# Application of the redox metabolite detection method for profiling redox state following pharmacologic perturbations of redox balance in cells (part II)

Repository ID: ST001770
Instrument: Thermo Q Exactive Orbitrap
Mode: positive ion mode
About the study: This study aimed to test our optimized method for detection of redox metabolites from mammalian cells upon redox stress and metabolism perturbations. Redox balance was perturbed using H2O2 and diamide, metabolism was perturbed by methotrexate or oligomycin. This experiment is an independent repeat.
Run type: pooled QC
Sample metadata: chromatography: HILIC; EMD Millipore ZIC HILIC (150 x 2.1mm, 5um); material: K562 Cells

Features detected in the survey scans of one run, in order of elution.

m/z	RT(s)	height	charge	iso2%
129.102	408	4.0e4	-	-
153.102	408	3.9e4	-	-
612.181	408	3.1e4	-	-
73.065	408	3.0e4	-	-
130.086	410	8.3e4	-	-
187.108	410	7.3e4	-	-
322.295	410	3.2e4	-	-
124.100	412	1.2e5	-	-
202.043	412	9.2e4	-	-
257.074	412	9.1e4	-	-
194.048	412	8.0e4	-	-
300.169	412	5.8e4	-	-
212.087	412	5.6e4	-	-
212.143	412	4.4e4	-	-
238.086	412	4.3e4	-	-
220.041	412	4.1e4	-	-
118.082	412	3.5e4	-	-
236.150	412	3.4e4	-	-
160.097	412	3.0e4	-	-
113.060	412	3.0e4	-	-
162.050	414	1.1e5	-	-
117.139	414	7.5e4	-	-
384.403	414	6.8e4	-	-
209.069	414	6.6e4	-	-
240.180	414	6.4e4	-	-
526.431	414	5.3e4	-	-
492.405	414	5.2e4	-	-
471.105	414	4.8e4	-	-
221.074	414	4.5e4	-	-
344.228	414	4.5e4	-	-
225.196	414	4.4e4	-	-
222.108	414	4.4e4	-	-
156.138	414	4.4e4	-	-
283.175	414	4.2e4	-	-
262.166	414	4.1e4	-	-
244.079	414	4.0e4	-	-
327.078	414	4.0e4	-	-
273.253	414	3.9e4	-	-
256.263	414	3.9e4	-	-
137.107	414	3.8e4	-	-
